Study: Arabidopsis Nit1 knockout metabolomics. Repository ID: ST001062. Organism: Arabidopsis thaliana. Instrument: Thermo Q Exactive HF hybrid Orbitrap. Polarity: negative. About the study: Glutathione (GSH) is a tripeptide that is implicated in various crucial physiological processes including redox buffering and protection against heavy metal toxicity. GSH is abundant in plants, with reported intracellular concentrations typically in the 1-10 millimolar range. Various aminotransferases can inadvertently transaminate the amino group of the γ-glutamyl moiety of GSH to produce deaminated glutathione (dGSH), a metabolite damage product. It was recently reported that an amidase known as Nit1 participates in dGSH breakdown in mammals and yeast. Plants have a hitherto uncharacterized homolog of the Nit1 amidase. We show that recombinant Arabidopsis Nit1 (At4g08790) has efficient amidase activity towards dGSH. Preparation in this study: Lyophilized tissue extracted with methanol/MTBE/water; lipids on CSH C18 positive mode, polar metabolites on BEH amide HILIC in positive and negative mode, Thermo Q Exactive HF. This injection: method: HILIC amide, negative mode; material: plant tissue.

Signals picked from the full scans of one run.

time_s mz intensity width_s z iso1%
478 277.054 3.7e5 7 - -
478 75.007 3.6e5 15 - -
478 359.120 2.7e5 3 - -
479 89.023 2.4e6 12 1 2
479 111.019 6.8e5 3 - -
479 88.039 4.1e6 3 - -
479 91.003 1.7e6 3 - -
479 371.059 3.0e5 2 - -
479 366.068 1.3e6 2 1 13
480 160.061 1.2e6 2 - -
480 129.018 1.0e6 7 - -
480 154.965 3.4e5 2 - -
480 367.107 3.2e5 2 - -
480 245.030 3.2e5 5 - -
480 215.023 3.0e5 1 - -
480 131.045 3.0e5 2 - -
482 91.002 1.8e6 17 - -
483 146.081 9.9e5 3 1 7
483 493.178 9.6e5 3 1 20
483 159.077 5.9e5 3 - -
483 251.077 3.8e5 2 - -
483 329.109 4.0e6 3 1 13
483 283.104 3.2e6 3 1 10
483 346.099 2.6e6 2 1 11
483 341.091 6.8e5 2 1 10
483 449.151 5.2e5 5 - -
483 233.023 3.4e5 2 - -
483 319.080 2.8e5 2 - -
483 475.130 2.6e5 3 1 22
484 78.958 8.7e5 2 - -
484 210.007 4.2e6 3 1 5
484 395.096 2.0e6 3 1 11
484 302.073 1.6e6 3 - -
485 351.070 2.0e6 2 1 10
485 239.077 1.4e6 3 1 8
485 129.018 1.1e6 4 - -
485 216.062 3.0e5 2 - -
485 450.155 2.6e5 3 - -
485 225.004 1.1e6 9 1 11
485 310.057 1.1e6 3 1 18
485 407.096 4.4e5 6 1 14
485 266.067 2.8e5 2 - -
486 78.958 1.5e6 5 - -
486 222.977 8.6e5 4 - -
487 233.078 5.6e5 3 - -
487 255.000 4.5e5 7 - -
487 99.007 3.5e5 6 - -
487 278.052 3.2e5 4 - -
487 356.952 2.8e5 4 - -
487 234.044 2.6e5 3 - -
487 132.985 8.7e5 4 - -
487 250.039 8.7e5 6 1 12
487 244.960 3.6e5 5 - -
487 74.023 3.4e6 2 - -
487 173.092 3.1e6 3 1 7
487 295.103 2.9e6 3 1 12
487 193.035 6.2e5 3 - -
487 252.025 4.0e5 4 - -
487 203.028 2.8e5 6 - -
488 235.046 1.8e6 12 - -
488 129.018 1.5e6 6 1 9
488 202.035 1.0e6 7 - -
488 72.992 9.8e5 2 - -
488 259.091 9.1e5 3 - -
488 132.986 8.2e5 3 - -
488 133.018 8.0e5 4 - -
488 163.024 7.6e5 8 - -
488 239.059 7.5e5 7 - -
488 265.039 7.3e5 8 1 6
488 230.043 7.1e5 3 - -
488 204.087 6.5e5 3 - -
488 131.034 6.4e5 7 - -
488 389.130 6.4e5 3 - -
488 395.119 5.5e5 4 1 13
488 269.070 5.5e5 8 - -
488 375.114 4.9e5 3 1 10
488 189.003 4.8e5 2 - -
488 103.002 4.6e5 4 - -
488 195.962 4.6e5 7 - -
488 345.104 4.2e5 5 - -
488 358.099 4.2e5 2 - -
488 351.130 3.9e5 3 - -
488 267.055 3.5e5 6 - -
488 186.038 3.5e5 6 - -
488 291.048 3.3e5 4 - -
488 347.039 3.3e5 5 - -
488 209.120 3.2e5 3 - -
488 207.014 3.1e5 2 - -
488 275.065 3.0e5 3 - -
488 88.987 2.9e5 4 - -
488 133.022 2.8e5 5 - -
488 85.028 2.6e5 13 - -
488 307.061 2.6e5 3 - -
488 160.061 1.0e6 2 - -
488 320.054 9.5e5 2 - -
488 321.059 6.0e5 6 - -
488 72.008 4.2e5 3 - -
488 204.051 3.7e5 2 - -
488 272.018 2.9e5 2 - -
488 237.061 2.6e5 5 - -
488 119.047 2.6e5 3 - -
489 74.023 3.3e6 2 - -
489 160.024 1.5e6 2 - -
489 370.099 7.5e5 2 - -
489 215.023 5.5e5 4 - -
489 304.034 4.8e5 3 - -
489 203.103 3.5e5 3 - -
489 220.064 3.2e5 2 - -
489 568.084 2.7e5 3 - -
489 332.084 2.8e5 3 - -
490 286.057 2.7e5 2 - -
490 138.970 3.9e6 2 - -
490 101.023 2.2e6 4 1 4
490 205.035 7.3e5 2 - -
490 94.980 7.0e5 2 - -
490 319.031 5.6e5 4 1 15
492 243.062 1.0e6 5 1 12
492 217.991 7.0e5 5 - -
492 265.057 4.4e5 2 - -
492 128.034 2.1e6 7 - -
492 89.023 9.9e5 3 1 6
492 245.030 3.9e5 3 - -
492 111.008 3.0e5 10 - -
493 231.098 1.2e6 3 1 8
493 132.066 3.1e6 3 1 6
493 124.006 1.9e6 2 - -
493 166.017 1.5e6 2 1 5
494 210.007 4.0e6 2 1 5
494 159.077 2.7e5 3 - -
494 312.095 3.9e6 5 1 12
494 160.061 1.7e6 3 1 6
494 188.056 1.1e6 4 1 8
494 224.077 8.6e5 6 1 8
494 375.091 5.8e5 5 - -
494 204.051 3.6e5 2 - -
494 344.040 3.3e5 3 - -
494 300.073 8.6e5 3 1 16
494 256.083 6.8e5 3 1 14
495 271.069 4.7e5 3 1 5
495 122.024 2.6e5 3 - -
495 242.052 3.0e5 3 - -
496 146.965 1.1e6 3 - -
496 339.093 3.5e5 3 - -
496 220.046 3.3e5 3 - -
496 74.023 2.5e6 3 - -
496 207.051 2.2e6 3 1 9
496 163.060 1.5e6 3 - -
496 402.089 1.2e6 3 1 14
496 129.018 1.0e6 2 - -
496 72.992 6.4e5 3 - -
496 113.023 4.5e5 8 - -
496 174.040 4.0e5 3 - -
496 236.089 3.4e5 2 - -
496 211.070 3.3e5 3 - -
496 241.080 2.8e5 2 - -
496 131.082 2.7e5 2 - -
496 248.922 2.7e5 4 - -
496 258.071 2.7e5 2 - -
496 291.047 2.6e5 6 - -
496 308.074 2.6e5 2 - -
497 255.054 2.9e6 4 1 7
497 193.035 2.6e6 3 1 6
497 290.088 1.4e6 4 1 16
497 237.044 1.2e6 3 1 5
497 131.034 1.1e6 4 - -
497 353.036 8.9e5 12 1 16
497 321.083 6.5e5 7 1 14
497 233.024 6.2e5 2 - -
497 254.015 5.6e5 4 - -
497 335.026 5.3e5 5 - -
497 374.094 3.6e5 2 - -
497 75.007 3.3e5 4 - -
497 376.110 3.0e5 3 - -
497 245.114 4.4e5 2 - -
497 220.064 3.4e5 2 - -
497 311.044 2.8e5 2 - -
498 453.102 1.4e6 6 1 14
498 515.210 1.0e6 2 1 19
498 654.212 3.5e5 2 - -
498 562.182 3.5e5 2 - -
498 551.183 3.5e6 4 1 21
498 118.050 9.5e5 3 - -
498 232.931 5.4e5 8 - -
498 607.175 3.7e5 2 - -
499 477.148 2.1e6 4 1 19
499 521.173 1.6e6 5 - -
499 281.088 9.3e5 3 - -
499 623.204 6.2e5 3 - -
499 515.162 5.1e5 2 - -
499 460.167 4.9e5 4 1 16
499 505.178 3.8e5 3 - -
499 729.232 3.4e5 4 - -
499 491.162 1.8e6 4 1 24
499 75.914 3.4e5 2 - -
500 96.778 1.6e6 3 - -
500 96.780 8.6e5 3 - -
500 61.986 6.5e5 4 - -
500 85.277 6.1e5 3 - -
500 101.026 6.1e5 4 - -
500 229.937 3.6e5 8 - -
